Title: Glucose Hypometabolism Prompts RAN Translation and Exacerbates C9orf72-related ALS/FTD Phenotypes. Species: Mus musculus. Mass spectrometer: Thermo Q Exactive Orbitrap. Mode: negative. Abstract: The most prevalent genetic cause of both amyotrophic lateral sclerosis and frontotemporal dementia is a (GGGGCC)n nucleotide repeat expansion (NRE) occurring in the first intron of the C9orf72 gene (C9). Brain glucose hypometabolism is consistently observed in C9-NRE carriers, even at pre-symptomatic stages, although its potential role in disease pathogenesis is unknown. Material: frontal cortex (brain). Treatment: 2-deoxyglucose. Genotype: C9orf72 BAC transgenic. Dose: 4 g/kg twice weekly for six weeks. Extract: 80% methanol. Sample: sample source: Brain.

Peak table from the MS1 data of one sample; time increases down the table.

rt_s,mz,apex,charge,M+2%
631,298.971,1.3e5,1,-
631,375.950,1.2e5,-,-
631,346.092,1.2e5,-,-
631,264.108,1.0e5,-,-
631,116.046,6.7e4,-,-
631,281.015,4.8e4,-,-
631,245.114,4.6e4,-,-
631,251.077,4.3e4,-,-
631,610.165,4.1e4,-,-
631,464.107,3.8e4,-,-
631,266.051,2.3e4,-,-
633,113.036,3.4e5,-,-
633,321.082,3.3e5,1,-
633,381.031,2.1e5,-,-
633,401.057,1.7e5,-,-
633,123.971,1.4e5,-,-
633,235.953,1.4e5,-,-
633,194.906,1.2e5,-,-
633,305.062,1.2e5,-,-
633,378.097,8.5e4,-,-
633,319.027,7.7e4,-,-
633,305.011,6.9e4,-,-
633,165.067,5.7e4,-,-
633,110.976,5.7e4,-,-
633,143.046,5.0e4,-,-
633,320.062,4.8e4,-,-
633,323.098,4.3e4,-,-
633,347.025,4.1e4,-,-
633,242.034,3.9e4,-,-
633,338.092,3.9e4,-,-
633,912.131,3.8e4,-,-
633,157.061,3.8e4,-,-
633,191.010,3.7e4,-,-
633,207.014,3.7e4,-,-
633,302.135,3.6e4,-,-
633,248.059,3.4e4,-,-
633,203.056,3.3e4,-,-
633,363.021,3.2e4,-,-
633,809.098,3.0e4,-,-
633,132.043,2.8e4,-,-
634,323.073,2.1e5,-,-
634,73.570,7.7e4,-,-
634,173.957,4.7e4,-,-
634,212.835,4.2e4,-,-
634,220.083,3.8e4,-,-
634,132.982,3.7e4,-,-
634,73.569,3.4e4,-,-
634,140.986,3.3e4,-,-
634,115.015,2.9e4,-,-
634,291.027,2.8e4,-,-
635,270.101,1.9e5,-,-
635,232.979,1.3e5,-,-
635,184.061,1.1e5,-,-
635,365.036,8.8e4,-,-
635,451.205,7.7e4,-,-
635,234.033,7.0e4,-,-
635,108.045,5.3e4,-,-
635,248.041,5.0e4,-,-
635,339.093,4.6e4,-,-
635,207.030,4.5e4,-,-
635,214.832,4.1e4,-,-
635,166.054,3.7e4,-,-
635,257.175,3.4e4,-,-
635,109.029,3.3e4,-,-
635,399.115,3.2e4,-,-
635,129.031,2.7e4,-,-
635,191.039,2.5e4,-,-
636,379.068,2.5e5,1,-
636,242.052,1.9e5,-,-
636,353.021,1.7e5,-,-
636,360.011,1.6e5,-,-
636,161.045,1.6e5,-,-
636,282.033,1.5e5,-,-
636,366.108,1.3e5,-,-
636,370.099,1.1e5,-,-
636,140.071,1.0e5,-,-
636,388.065,1.0e5,-,-
636,253.031,1.0e5,-,-
636,174.992,1.0e5,-,-
636,417.126,8.6e4,-,-
636,226.096,7.9e4,-,-
636,378.072,6.2e4,-,-
636,405.162,5.7e4,-,-
636,256.019,4.8e4,-,-
636,144.006,4.8e4,-,-
636,389.093,4.4e4,-,-
636,327.057,4.3e4,-,-
636,120.012,4.1e4,-,-
636,438.984,3.9e4,-,-
636,321.046,3.6e4,-,-
636,191.010,3.6e4,-,-
636,155.035,3.4e4,-,-
636,212.075,3.0e4,-,-
636,100.040,2.8e4,-,-
637,296.062,3.2e5,-,-
637,231.098,1.7e5,-,-
637,296.051,1.6e5,-,-
637,201.025,9.2e4,-,-
637,877.158,8.7e4,-,-
637,341.109,6.6e4,-,-
